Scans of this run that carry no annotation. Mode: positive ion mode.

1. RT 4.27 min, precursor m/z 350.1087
<mz_array>106.062 160.042 173.070 114.037 201.066 159.040 237.108 259.068 287.089 128.049 241.076 255.117 260.076 174.077 186.027 218.099 156.073 187.087</mz_array>
<intensity_array>100.0 63.1 48.9 46.5 43.8 35.9 35.5 33.2 33.2 24.4 24.0 24.0 24.0 23.5 23.0 23.0 22.6 22.1</intensity_array>

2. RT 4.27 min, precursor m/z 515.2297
<mz_array>276.132 497.231 304.162 211.077 165.069 277.142 305.175 116.859 448.750 313.212 195.098 498.232 237.100 247.102 127.989 116.049 303.264 160.039</mz_array>
<intensity_array>100.0 86.8 54.0 50.6 47.7 47.1 40.8 37.4 34.5 31.6 30.5 30.5 29.9 29.3 28.7 28.1 28.1 27.6</intensity_array>

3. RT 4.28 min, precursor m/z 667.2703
<mz_array>174.091 181.049 397.210 236.125 506.194 365.183 192.100 175.096 395.199 398.213 253.069 368.183 178.081 143.077 222.110 209.078 238.119 227.117</mz_array>
<intensity_array>100.0 73.0 53.6 33.1 29.2 21.3 20.6 19.3 16.6 16.1 15.5 14.0 13.2 11.5 11.0 10.7 10.6 10.4</intensity_array>

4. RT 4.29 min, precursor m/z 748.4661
<mz_array>158.116 116.070 113.060 558.364 116.107 114.036 118.074 127.078 561.139 113.014 137.100 123.054 156.949 666.670 456.941 98.095 224.122 127.096</mz_array>
<intensity_array>100.0 44.5 13.2 12.4 12.2 10.3 10.1 10.1 9.3 8.3 8.3 8.0 8.0 8.0 7.8 7.7 7.7 7.5</intensity_array>

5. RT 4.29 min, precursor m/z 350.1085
<mz_array>159.042 160.040 237.107 106.065 114.040 333.090 163.085 244.985 157.076 158.068 107.070 136.079 215.082 128.963 251.110 260.074 347.195 73.061</mz_array>
<intensity_array>100.0 61.0 55.9 48.7 42.6 41.0 28.7 28.2 27.7 27.7 27.2 26.1 26.1 25.6 25.6 25.6 25.6 25.1</intensity_array>

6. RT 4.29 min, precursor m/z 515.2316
<mz_array>497.235 276.132 305.177 498.226 114.038 201.068 317.171 472.213 160.040 255.119 279.100 440.098 213.064 223.919 289.145 501.863 105.979 123.113</mz_array>
<intensity_array>100.0 84.4 82.3 69.8 54.2 50.0 50.0 50.0 48.9 48.9 48.9 48.9 47.9 47.9 47.9 46.9 44.8 44.8</intensity_array>

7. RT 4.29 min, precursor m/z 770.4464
<mz_array>333.090 267.242 379.857 471.400 612.392 309.188 498.334 416.822 201.068 286.841 344.807 404.953 436.302 383.976 411.892 367.179 581.145 351.895</mz_array>
<intensity_array>100.0 74.4 57.3 57.3 57.3 54.9 54.9 53.7 52.4 51.2 51.2 51.2 51.2 50.0 50.0 48.8 48.8 47.5</intensity_array>

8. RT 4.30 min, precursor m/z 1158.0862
<mz_array>237.110 357.311 431.183 730.857 157.041 571.246 689.254 691.288 986.856 726.146 1092.457 456.486 493.100 730.895 943.360 683.170 887.707 242.032</mz_array>
<intensity_array>100.0 18.9 16.7 16.7 14.7 14.7 14.7 14.7 14.1 13.8 13.1 12.8 12.5 12.5 12.5 11.5 11.5 11.2</intensity_array>

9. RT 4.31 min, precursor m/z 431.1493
<mz_array>395.183 380.168 314.372 284.047 234.134 228.197 284.684 366.153 129.020 156.095 217.125 320.960 133.087 382.153 185.007 335.181 174.126 250.146</mz_array>
<intensity_array>100.0 62.1 55.6 52.8 50.0 49.1 49.1 45.4 44.4 44.4 43.5 43.5 42.6 42.6 41.7 39.8 38.0 37.0</intensity_array>

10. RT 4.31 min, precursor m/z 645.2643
<mz_array>237.108 236.160 395.187 238.112 396.184 242.039 443.176 236.916 121.064 135.004 106.063 239.091 245.091 50.960 203.037 237.142 436.531 127.986</mz_array>
<intensity_array>100.0 79.6 30.1 27.2 23.5 14.3 13.6 13.4 13.1 12.6 12.4 12.4 12.4 11.9 11.9 11.4 11.2 10.9</intensity_array>

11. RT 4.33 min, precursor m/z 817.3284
<mz_array>391.167 355.187 279.171 277.160 337.179 239.147 147.078 301.158 392.173 373.200 135.081 211.113 331.147 149.089 291.171 173.099 280.174 237.133</mz_array>
<intensity_array>100.0 30.4 24.6 24.0 23.6 20.8 20.0 17.0 15.9 14.6 14.1 12.7 12.3 12.1 11.9 11.7 11.5 10.8</intensity_array>

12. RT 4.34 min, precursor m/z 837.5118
<mz_array>395.181 396.185 431.159 413.189 158.117 98.094 116.106 449.173 401.689 158.091 433.160 538.048 432.173 464.134 432.991 113.056 115.097 325.181</mz_array>
<intensity_array>100.0 21.9 14.1 9.6 7.5 6.4 5.5 4.7 4.5 4.1 4.1 3.8 3.7 3.7 3.6 3.5 3.4 3.2</intensity_array>

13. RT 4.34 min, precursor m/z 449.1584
<mz_array>237.109 197.077 266.982 305.100 50.020 146.059 230.115 291.186 369.134 205.095 185.170 252.181 244.136 313.871 184.101 133.103 160.039 360.833</mz_array>
<intensity_array>100.0 24.2 20.1 17.1 16.8 16.1 16.1 15.8 15.4 15.1 14.8 14.8 14.1 14.1 12.8 12.4 12.4 12.1</intensity_array>

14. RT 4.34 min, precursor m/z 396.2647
<mz_array>184.206 154.062 195.068 196.069 169.086 137.018 179.049 353.255 138.081 176.186 184.042 191.088 198.049 102.092 280.169 139.079 139.042 362.238</mz_array>
<intensity_array>100.0 60.8 43.7 31.2 28.0 25.1 23.9 23.9 22.7 21.9 21.9 20.7 20.7 20.2 20.2 19.8 19.4 19.4</intensity_array>

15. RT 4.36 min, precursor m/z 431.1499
<mz_array>395.178 396.180 377.164 202.102 217.063 279.108 201.076 240.869 327.173 119.082 171.106 327.324 114.036 169.082 134.939 191.113 218.129 193.138</mz_array>
<intensity_array>100.0 32.2 29.6 17.6 17.6 17.6 16.6 16.6 15.9 15.6 15.6 15.6 15.3 15.0 14.3 14.3 14.3 14.0</intensity_array>

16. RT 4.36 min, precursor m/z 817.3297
<mz_array>391.167 279.173 393.160 239.140 392.166 337.177 291.170 147.079 355.187 319.168 373.200 237.129 171.081 169.087 263.143 301.156 297.184 277.157</mz_array>
<intensity_array>100.0 47.3 46.5 28.9 27.7 26.6 25.5 25.4 22.9 20.9 19.1 17.7 16.3 12.7 12.2 12.2 12.0 11.9</intensity_array>

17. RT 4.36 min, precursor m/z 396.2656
<mz_array>184.207 396.270 187.081 195.066 280.892 285.212 179.035 193.055 196.067 134.060 213.003 216.120 143.093 154.066 228.122 362.240 331.138 393.141</mz_array>
<intensity_array>100.0 52.3 47.7 44.5 41.4 39.8 39.1 39.1 39.1 37.5 37.5 37.5 36.7 36.7 35.9 35.9 35.2 35.2</intensity_array>

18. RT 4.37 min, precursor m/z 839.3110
<mz_array>395.183 396.184 431.160 337.178 413.187 433.158 320.179 449.170 381.166 383.162 370.164 350.135 579.285 386.246 131.035 142.086 158.117 238.124</mz_array>
<intensity_array>100.0 26.4 20.1 9.2 8.1 7.9 7.3 7.0 6.8 6.8 6.0 5.7 5.7 5.6 5.5 5.4 5.4 5.4</intensity_array>

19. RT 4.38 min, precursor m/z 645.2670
<mz_array>237.110 236.161 235.124 395.185 431.154 419.016 238.180 324.830 238.123 396.198 334.103 328.918 582.274 101.133 237.170 239.089 435.181 457.133</mz_array>
<intensity_array>100.0 61.2 40.2 39.2 28.2 27.3 26.3 26.3 24.9 24.4 23.0 22.5 22.0 21.5 21.5 21.5 21.5 21.5</intensity_array>

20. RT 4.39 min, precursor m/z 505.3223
<mz_array>259.069 395.179 184.172 223.125 146.056 241.079 343.987 392.865 106.064 365.918 371.218 332.879 437.980 489.184 241.933 271.273 403.149 165.076</mz_array>
<intensity_array>100.0 98.2 96.5 94.7 91.1 87.5 84.0 82.2 78.6 76.8 76.8 75.1 75.1 75.1 73.2 73.2 73.2 71.4</intensity_array>

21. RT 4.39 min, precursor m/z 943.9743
<mz_array>537.391 186.070 428.851 107.968 538.391 278.888 422.810 669.243 779.532 430.180 547.974 639.113 508.000 328.824 206.146 562.773 943.988 572.113</mz_array>
<intensity_array>100.0 58.3 49.6 46.9 46.1 42.6 38.3 38.3 36.5 35.6 35.6 35.6 33.9 33.0 32.2 32.2 32.2 30.4</intensity_array>

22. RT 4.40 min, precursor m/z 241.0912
<mz_array>122.060 120.043 93.033 141.072 44.943 121.055 95.048 120.950 197.114 151.058 156.967 172.118 123.065 81.975 169.968 172.074 185.116 186.092</mz_array>
<intensity_array>100.0 55.1 50.9 39.4 26.9 25.5 24.1 24.1 23.6 22.7 22.7 22.7 22.2 21.8 21.8 20.4 19.9 19.9</intensity_array>

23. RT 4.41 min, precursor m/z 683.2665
<mz_array>395.194 413.216 666.253 181.047 381.184 363.173 665.263 191.967 265.127 538.797 574.681 295.139 267.148 593.252 382.157 501.195 177.112 182.052</mz_array>
<intensity_array>100.0 68.7 60.7 53.4 44.8 42.9 41.7 34.4 33.7 33.7 33.1 31.9 31.3 31.3 29.4 29.4 28.8 28.8</intensity_array>

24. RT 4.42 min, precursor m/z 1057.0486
<mz_array>943.983 945.001 667.271 490.915 136.070 685.764 999.169 115.084 540.383 925.734 238.131 636.765 381.885 515.271 612.167 711.706 132.991 213.050</mz_array>
<intensity_array>100.0 81.3 50.5 49.4 45.0 45.0 43.9 42.8 41.7 41.7 40.6 40.6 39.6 39.6 39.6 38.5 37.4 37.4</intensity_array>

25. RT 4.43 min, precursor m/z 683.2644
<mz_array>181.051 395.200 413.203 190.086 381.185 666.268 227.117 172.068 379.167 665.271 683.267 397.218 667.256 241.063 396.205 269.135 161.088 182.045</mz_array>
<intensity_array>100.0 71.0 69.3 62.7 55.7 49.6 41.7 38.6 38.6 36.8 33.3 30.3 29.8 28.1 28.1 25.9 24.1 24.1</intensity_array>

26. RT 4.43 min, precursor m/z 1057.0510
<mz_array>944.001 944.990 77.070 843.325 744.648 799.136 390.108 745.561 136.072 203.996 303.080 475.315 747.192 848.147 114.104 598.182 784.892 139.013</mz_array>
<intensity_array>100.0 45.5 41.4 33.8 33.1 33.1 32.4 32.4 31.0 31.0 30.3 30.3 28.3 28.3 27.6 27.6 26.9 26.2</intensity_array>

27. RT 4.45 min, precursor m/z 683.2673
<mz_array>395.194 665.270 181.049 190.085 381.180 413.207 666.266 396.196 382.181 363.165 251.120 683.274 160.051 114.036 651.240 365.184 192.116 633.240</mz_array>
<intensity_array>100.0 64.8 63.0 56.1 55.8 37.0 33.6 31.2 29.7 27.6 24.5 24.5 23.3 23.0 19.7 19.4 19.1 18.8</intensity_array>

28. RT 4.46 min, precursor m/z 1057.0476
<mz_array>944.004 136.074 795.427 698.329 209.079 333.401 625.370 632.948 497.703 808.090 538.383 668.295 607.751 583.691 690.263 730.965 938.548 333.081</mz_array>
<intensity_array>100.0 43.7 39.3 38.5 37.0 36.3 35.5 35.5 34.1 31.1 30.4 30.4 29.6 27.4 27.4 27.4 27.4 25.9</intensity_array>

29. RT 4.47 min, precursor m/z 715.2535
<mz_array>181.049 133.064 254.137 253.070 162.091 209.081 137.101 270.131 224.125 238.110 239.054 540.222 524.194 132.083 152.075 334.103 137.875 161.056</mz_array>
<intensity_array>100.0 32.1 22.7 19.5 14.4 14.2 13.1 12.3 12.1 12.1 11.7 11.5 10.5 9.6 9.6 9.3 8.9 8.6</intensity_array>

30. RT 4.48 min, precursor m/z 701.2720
<mz_array>192.102 506.205 413.204 181.049 683.293 699.262 305.124 333.088 236.132 213.053 253.092 114.041 666.264 133.982 525.243 146.056 221.109 665.293</mz_array>
<intensity_array>100.0 91.1 81.5 71.1 68.2 67.4 66.7 59.3 56.3 45.9 45.2 44.4 43.0 42.2 42.2 41.5 40.7 40.7</intensity_array>

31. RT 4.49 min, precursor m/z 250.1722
<mz_array>198.930 132.076 234.936 150.101 204.071 222.965 194.093 172.165 152.061 113.109 134.935 237.075 149.096 106.967 209.002 80.032 165.127 180.947</mz_array>
<intensity_array>100.0 60.9 52.2 50.0 50.0 46.7 45.7 44.6 35.9 33.7 33.7 31.5 30.4 29.3 18.5 15.2 14.1 9.8</intensity_array>

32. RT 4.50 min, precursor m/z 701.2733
<mz_array>683.284 253.078 699.287 182.056 181.047 333.095 69.058 190.086 395.183 684.269 223.110 308.129 665.282 101.041 536.198 123.083 191.087 407.139</mz_array>
<intensity_array>100.0 55.8 54.6 47.9 46.6 45.4 40.5 40.5 40.5 38.6 35.6 35.6 35.6 35.0 34.4 33.1 31.3 31.3</intensity_array>

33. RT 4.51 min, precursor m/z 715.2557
<mz_array>181.050 349.294 160.042 339.880 209.074 495.198 534.734 333.089 558.761 556.022 206.120 240.045 362.882 556.055 132.076 176.076 133.069 177.086</mz_array>
<intensity_array>100.0 53.2 50.4 45.9 43.2 39.6 39.6 38.7 38.7 36.9 35.1 35.1 35.1 34.2 33.3 33.3 31.5 31.5</intensity_array>

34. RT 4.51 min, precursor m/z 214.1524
<mz_array>171.104 172.108 156.083 196.913 170.088 189.082 186.081 143.091 169.085 116.930 155.070 74.054 129.068 114.995 184.991 185.116 100.139 140.897</mz_array>
<intensity_array>100.0 37.8 32.7 24.9 23.5 23.0 21.7 21.2 21.2 20.7 20.3 19.8 19.8 19.4 19.4 19.4 17.5 17.5</intensity_array>

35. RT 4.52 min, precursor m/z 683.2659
<mz_array>395.199 665.270 363.169 181.049 666.270 413.200 381.186 190.085 253.133 364.174 396.199 366.189 414.212 348.149 649.222 239.150 250.106 367.171</mz_array>
<intensity_array>100.0 54.1 52.5 38.7 32.5 26.9 22.1 20.0 16.3 15.0 13.8 13.1 13.1 12.7 11.1 10.8 10.6 10.2</intensity_array>

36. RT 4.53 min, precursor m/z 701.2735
<mz_array>190.086 413.207 395.189 683.280 181.049 114.038 236.129 381.182 665.282 536.214 395.259 135.000 46.018 397.308 182.047 206.080 106.082 308.157</mz_array>
<intensity_array>100.0 80.9 69.7 55.6 51.7 47.2 44.4 37.6 37.1 35.4 32.6 30.3 29.2 29.2 28.7 28.7 28.1 28.1</intensity_array>

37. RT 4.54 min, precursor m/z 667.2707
<mz_array>174.092 181.049 397.211 236.127 506.202 175.094 365.189 192.101 395.193 182.053 209.080 398.212 494.198 507.199 188.106 224.126 153.052 227.118</mz_array>
<intensity_array>100.0 63.2 20.1 16.2 15.9 15.3 12.0 11.2 7.4 6.8 6.5 6.0 5.9 5.9 5.6 5.0 4.7 4.7</intensity_array>

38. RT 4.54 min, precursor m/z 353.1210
<mz_array>280.038 248.066 249.074 230.979 306.060 216.960 253.025 351.242 262.053 230.069 295.207 133.027 212.061 216.064 340.070 201.246 276.103 175.052</mz_array>
<intensity_array>100.0 84.8 36.3 27.4 27.0 24.5 24.5 24.5 24.0 23.5 23.5 21.6 21.6 21.6 21.1 20.6 20.6 20.1</intensity_array>

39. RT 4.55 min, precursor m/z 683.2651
<mz_array>395.195 363.169 683.273 665.266 413.205 181.050 396.198 666.273 227.116 381.181 138.030 160.043 666.263 188.074 593.246 303.147 290.147 265.132</mz_array>
<intensity_array>100.0 66.3 58.0 49.1 38.8 34.5 27.1 25.8 23.2 22.1 20.4 20.0 19.7 18.9 18.9 18.5 17.0 16.3</intensity_array>

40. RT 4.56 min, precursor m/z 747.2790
<mz_array>192.097 494.221 225.135 494.191 181.049 507.206 713.284 496.204 324.808 176.065 446.909 253.077 337.119 128.013 384.171 480.214 491.842 172.076</mz_array>
<intensity_array>100.0 98.5 64.6 63.1 61.7 53.4 51.9 50.4 47.4 45.1 45.1 44.4 43.6 41.4 40.6 39.8 39.8 38.4</intensity_array>

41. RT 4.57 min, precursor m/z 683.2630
<mz_array>395.196 665.268 363.169 413.205 396.197 181.048 666.270 265.133 190.085 397.214 114.038 303.142 382.182 174.087 289.139 667.286 227.117 381.182</mz_array>
<intensity_array>100.0 79.2 48.9 46.4 36.7 33.6 32.5 21.9 18.3 15.1 14.9 14.9 14.3 13.4 13.3 12.6 12.3 12.2</intensity_array>

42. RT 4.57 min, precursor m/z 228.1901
<mz_array>95.085 98.094 86.045 187.100 128.961 194.948 132.074 139.006 147.116 163.968 192.000 175.980 178.011 176.898 96.089 148.115 111.072 117.933</mz_array>
<intensity_array>100.0 56.0 52.0 51.0 49.0 48.0 47.0 46.0 45.0 45.0 44.0 43.0 42.0 41.0 39.0 39.0 38.0 36.0</intensity_array>

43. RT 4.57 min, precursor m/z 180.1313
<mz_array>120.045 157.084 140.949 161.062 106.063 101.951 114.952 137.045 92.908 154.859</mz_array>
<intensity_array>100.0 32.3 30.5 25.6 23.8 21.3 18.9 16.5 9.8 3.0</intensity_array>

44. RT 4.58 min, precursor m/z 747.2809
<mz_array>494.197 181.055 176.069 655.262 224.127 506.229 224.068 122.100 276.956 177.078 112.041 251.136 254.138 261.079 656.247 160.042 479.193 518.238</mz_array>
<intensity_array>100.0 94.6 79.3 77.5 67.6 55.9 54.1 53.2 53.2 52.2 50.4 48.7 46.9 46.9 46.9 45.9 45.9 45.9</intensity_array>

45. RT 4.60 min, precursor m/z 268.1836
<mz_array>196.113 209.926 167.030 183.109 138.962 170.992 214.041 141.053 197.115 156.976 249.828 169.983 185.013 169.079 252.035 120.996 159.978 167.002</mz_array>
<intensity_array>100.0 59.8 55.9 55.9 50.0 50.0 49.0 47.1 47.1 46.1 45.1 44.1 44.1 43.1 43.1 39.2 39.2 37.3</intensity_array>

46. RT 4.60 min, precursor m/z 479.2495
<mz_array>250.176 266.153 251.124 267.156 251.177 73.933 247.791 118.136 250.080 320.254 206.077 237.038 137.119 238.120 202.102 169.053 201.065 447.835</mz_array>
<intensity_array>100.0 60.3 57.5 28.9 19.0 15.6 14.8 14.6 14.6 12.8 12.6 12.6 12.1 12.1 11.9 11.6 11.6 11.6</intensity_array>

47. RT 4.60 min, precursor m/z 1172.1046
<mz_array>251.126 250.175 252.122 943.969 227.040 230.266 245.291 441.811 250.134 945.960 640.744 253.130 863.917 133.979 249.143 888.965 513.880 123.937</mz_array>
<intensity_array>100.0 23.3 23.0 18.0 14.6 14.3 12.7 12.7 11.9 11.9 11.6 11.1 11.1 10.8 10.8 10.8 10.6 10.3</intensity_array>

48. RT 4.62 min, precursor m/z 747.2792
<mz_array>494.202 506.202 192.101 181.048 176.071 655.242 177.078 225.131 224.127 667.279 193.098 160.084 147.085 253.072 164.078 508.207 495.241 191.105</mz_array>
<intensity_array>100.0 84.0 81.5 78.0 67.5 58.0 50.0 49.5 47.0 42.5 42.0 38.5 34.0 34.0 33.0 31.0 29.0 28.0</intensity_array>

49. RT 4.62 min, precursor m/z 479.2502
<mz_array>250.177 251.125 253.132 252.128 168.966 251.176 321.213 266.149 289.081 252.185 126.899 184.145 219.100 295.013 59.993 263.120 237.118 267.160</mz_array>
<intensity_array>100.0 56.4 11.5 10.8 10.5 10.3 7.9 7.8 7.2 7.0 6.4 6.2 6.2 6.2 6.1 6.1 5.5 5.5</intensity_array>

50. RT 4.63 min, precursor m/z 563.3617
<mz_array>511.969 156.979 339.381 429.490 107.077 514.377 45.961 313.212 289.138 494.653 142.031 214.910 377.796 160.046 250.178 382.874 447.861 177.123</mz_array>
<intensity_array>100.0 76.6 75.3 74.0 71.5 71.5 63.6 61.1 58.5 58.5 57.2 57.2 55.8 54.5 54.5 54.5 54.5 53.3</intensity_array>

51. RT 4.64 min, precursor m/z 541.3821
<mz_array>368.439 249.008 106.062 395.465 407.485 203.023 190.882 313.184 252.165 290.762 136.035 419.187 311.169 342.933 118.089 443.148 354.874 341.022</mz_array>
<intensity_array>100.0 86.7 80.0 80.0 80.0 69.3 68.0 68.0 66.7 66.7 62.6 62.6 61.3 60.0 58.6 57.3 56.0 54.7</intensity_array>

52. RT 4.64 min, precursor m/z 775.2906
<mz_array>174.091 181.049 614.222 236.132 397.212 398.243 322.145 365.190 183.050 276.139 398.205 574.563 190.085 186.108 192.102 59.017 222.127 175.098</mz_array>
<intensity_array>100.0 84.8 72.4 70.3 69.0 57.2 52.4 46.2 44.1 40.7 40.0 39.3 38.6 37.9 37.2 36.5 35.9 35.2</intensity_array>

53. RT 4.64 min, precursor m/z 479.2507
<mz_array>250.179 251.182 251.134 262.136 477.275 252.124 242.029 154.122 151.953 174.074 205.053 116.114 252.210 267.116 160.041 255.091 267.140 205.920</mz_array>
<intensity_array>100.0 27.6 12.7 8.3 8.3 8.1 7.8 7.5 7.4 7.1 7.1 6.9 6.9 6.9 6.7 6.7 6.7 6.1</intensity_array>

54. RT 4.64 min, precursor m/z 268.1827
<mz_array>197.106 157.086 154.070 239.115 182.110 154.906 194.099 183.091 196.112 209.111 211.125 114.087 181.073 139.072 121.062 186.182 130.999 152.068</mz_array>
<intensity_array>100.0 78.0 56.9 49.5 46.8 43.1 43.1 42.2 41.3 41.3 41.3 40.4 40.4 39.5 38.5 38.5 37.6 37.6</intensity_array>

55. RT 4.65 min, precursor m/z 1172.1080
<mz_array>251.127 397.225 692.264 249.153 874.210 941.266 667.309 856.469 779.422 602.040 606.997 253.133 665.238 250.176 443.978 722.911 944.022 252.127</mz_array>
<intensity_array>100.0 50.9 47.2 46.3 45.4 44.4 43.5 43.5 42.6 40.7 38.9 38.0 37.0 36.1 36.1 36.1 36.1 34.3</intensity_array>

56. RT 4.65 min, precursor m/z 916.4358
<mz_array>250.178 789.994 677.987 251.180 690.268 428.946 113.116 744.867 249.147 330.953 136.054 325.918 354.038 524.812 247.948 506.217 581.223 747.607</mz_array>
<intensity_array>100.0 46.7 32.8 25.3 16.4 16.1 15.0 14.2 13.9 13.3 13.1 13.1 12.8 12.8 12.5 12.2 12.2 12.2</intensity_array>

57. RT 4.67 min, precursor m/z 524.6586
<mz_array>160.042 333.091 106.064 114.038 201.069 259.069 191.079 161.042 173.068 208.105 164.072 213.069 315.083 145.077 300.104 202.075 217.058 220.047</mz_array>
<intensity_array>100.0 45.3 33.1 31.0 27.6 25.6 18.3 18.2 17.2 16.9 13.2 12.5 12.4 12.1 10.4 10.1 10.1 10.1</intensity_array>

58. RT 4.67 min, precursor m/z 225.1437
<mz_array>195.100 225.145 210.125 171.105 177.091 149.063 147.117 140.050 149.096 211.122 144.055 150.101 153.049 44.942 106.984 83.906 111.023 135.039</mz_array>
<intensity_array>100.0 80.2 67.9 60.4 60.4 45.3 35.8 34.9 34.9 31.1 28.8 28.3 26.9 26.4 26.0 25.5 25.5 25.5</intensity_array>

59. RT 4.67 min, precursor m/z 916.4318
<mz_array>250.175 689.270 251.179 387.167 657.237 690.284 789.994 305.295 250.080 543.264 414.417 875.575 333.158 252.184 659.252 667.288 338.802 393.098</mz_array>
<intensity_array>100.0 27.3 14.4 14.4 13.8 13.6 11.4 11.0 10.5 10.1 9.9 9.9 9.3 9.2 9.0 8.8 8.6 8.4</intensity_array>

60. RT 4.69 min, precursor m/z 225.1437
<mz_array>225.147 195.102 171.104 210.122 170.097 177.090 149.094 139.039 109.061 209.113 121.098 105.072 117.877 98.961 123.047 90.865 154.062 149.130</mz_array>
<intensity_array>100.0 41.2 19.7 17.4 13.7 13.7 13.5 11.5 9.7 8.6 7.8 7.5 7.4 7.0 7.0 6.9 6.9 6.8</intensity_array>

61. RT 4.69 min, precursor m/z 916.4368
<mz_array>250.177 251.180 689.264 667.279 174.092 657.235 677.971 690.264 387.160 565.959 397.213 506.198 668.283 669.305 236.125 135.041</mz_array>
<intensity_array>100.0 21.4 19.9 15.5 7.5 6.3 6.0 5.4 5.2 4.7 4.5 3.6 3.6 3.3 3.2 3.1</intensity_array>

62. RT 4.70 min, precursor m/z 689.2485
<mz_array>657.239 333.163 365.187 658.244 182.057 160.047 419.192 387.169 355.144 361.949 388.158 116.984 193.107 689.258 366.194 410.189 397.217 191.090</mz_array>
<intensity_array>100.0 66.7 44.1 44.1 41.4 41.0 40.1 37.4 33.8 33.3 30.6 30.2 30.2 29.3 28.8 28.4 27.0 26.6</intensity_array>

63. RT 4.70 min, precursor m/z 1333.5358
<mz_array>667.285 668.287 397.210 174.091 506.202 669.290 181.050 398.215 507.201 236.127 494.199</mz_array>
<intensity_array>100.0 40.7 23.1 11.5 10.1 9.7 9.2 5.8 3.5 3.2 3.1</intensity_array>

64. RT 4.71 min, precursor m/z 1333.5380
<mz_array>667.286 668.287 397.212 669.289 174.091 506.202 181.048 398.214 236.130 507.204 365.185 494.201 224.129</mz_array>
<intensity_array>100.0 46.2 16.3 11.8 11.8 8.9 8.3 7.1 5.5 4.8 4.5 4.3 3.1</intensity_array>

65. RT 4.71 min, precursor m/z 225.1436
<mz_array>195.099 210.125 177.090 123.081 139.038 168.077 149.094 109.063 165.127 196.105 121.062 165.090 121.101 113.020 154.059 83.879 131.082 137.093</mz_array>
<intensity_array>100.0 65.0 38.5 37.3 37.3 36.8 35.7 33.7 28.2 24.7 24.4 24.2 23.9 20.6 17.9 16.1 15.9 15.6</intensity_array>

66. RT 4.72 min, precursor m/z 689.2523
<mz_array>657.245 387.163 391.130 333.090 365.182 658.238 388.167 347.106 689.261 366.198 264.986 448.122 257.196 106.891 227.118 326.068 416.230 327.187</mz_array>
<intensity_array>100.0 42.2 30.1 28.5 27.3 25.3 24.9 23.7 22.1 21.7 20.9 20.1 19.7 19.3 19.3 19.3 19.3 18.9</intensity_array>

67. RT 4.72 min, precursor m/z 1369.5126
<mz_array>667.281 668.291 689.268 397.210 506.210 174.096 398.217 708.253 669.252 494.203 705.260 667.879 748.739 175.084 413.218 279.151 198.135 398.208</mz_array>
<intensity_array>100.0 45.0 33.0 22.9 20.5 16.8 14.6 13.8 13.5 13.3 12.2 12.0 12.0 11.4 10.9 10.7 10.5 10.3</intensity_array>

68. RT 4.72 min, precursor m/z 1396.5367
<mz_array>667.281 181.042 397.207 689.263 669.282 398.202 668.289 183.015 158.028 237.133 355.143 192.104 721.226 396.919 495.716 493.923 658.243 236.138</mz_array>
<intensity_array>100.0 32.7 30.7 30.0 28.0 26.0 26.0 20.0 18.7 17.7 17.7 17.3 16.7 16.0 15.7 15.3 15.3 14.7</intensity_array>

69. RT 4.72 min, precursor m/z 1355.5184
<mz_array>689.263 657.239 668.287 667.287 254.760 393.125 690.272 685.271 691.279 658.246 485.405 492.191 1218.032 174.092 236.132 695.267 355.155 617.758</mz_array>
<intensity_array>100.0 41.8 32.2 31.4 28.0 27.2 27.2 24.1 23.0 19.9 19.2 18.8 18.8 17.2 17.2 17.2 16.9 16.9</intensity_array>

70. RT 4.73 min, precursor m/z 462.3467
<mz_array>219.175 362.267 266.179 307.197 363.279 220.176 332.802 51.977 59.967 364.275 91.116 192.873 252.991 265.132 269.960 123.112 184.173 190.797</mz_array>
<intensity_array>100.0 77.1 45.9 29.2 29.2 24.3 17.2 16.9 16.1 15.6 15.0 15.0 13.9 13.9 13.9 13.7 13.7 13.7</intensity_array>

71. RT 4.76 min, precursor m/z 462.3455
<mz_array>219.174 362.268 363.266 406.289 151.874 210.106 128.108 239.823 392.167 266.178 274.894 306.207 351.738 220.177 324.321 149.059 239.093 186.002</mz_array>
<intensity_array>100.0 82.0 39.4 27.9 27.3 26.8 25.7 25.1 24.6 24.0 24.0 24.0 24.0 23.5 23.5 21.9 21.9 21.3</intensity_array>

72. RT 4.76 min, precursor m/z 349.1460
<mz_array>107.050 160.045 106.068 163.085 114.037 131.083 92.055 101.021 145.048 143.097 209.103 188.076 116.069 171.127 161.045 259.068 346.121 218.017</mz_array>
<intensity_array>100.0 92.3 71.5 66.9 62.3 51.6 46.1 45.4 45.4 42.3 42.3 40.0 38.5 38.5 37.7 37.7 37.7 35.4</intensity_array>

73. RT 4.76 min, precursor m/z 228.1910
<mz_array>171.103 174.064 167.924 102.951 96.969 156.082 158.091 226.102 101.949 164.981 138.962 170.103 174.989 126.966 168.082 184.910 226.159 197.142</mz_array>
<intensity_array>100.0 35.9 33.1 32.4 30.3 29.7 29.7 29.7 28.3 27.6 25.5 25.5 24.8 23.4 22.1 21.4 15.9 13.1</intensity_array>

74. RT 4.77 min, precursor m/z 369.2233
<mz_array>167.086 152.061 168.088 165.071 166.076 153.066 134.926 97.024 350.277 151.052 310.881 293.170 102.088 162.958 166.899 292.822 303.184 83.935</mz_array>
<intensity_array>100.0 22.1 20.7 17.4 10.4 7.6 6.1 5.9 5.4 4.9 4.8 4.7 4.4 4.4 4.4 4.4 4.4 4.3</intensity_array>

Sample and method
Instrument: maXis
Preparation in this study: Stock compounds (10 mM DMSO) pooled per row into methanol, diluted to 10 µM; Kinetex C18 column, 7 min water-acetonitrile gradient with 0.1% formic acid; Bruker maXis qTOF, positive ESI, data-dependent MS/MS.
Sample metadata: dose: 10 µM; run type: standard; extract: methanol
Title: NIH Pharmacologically Active Library
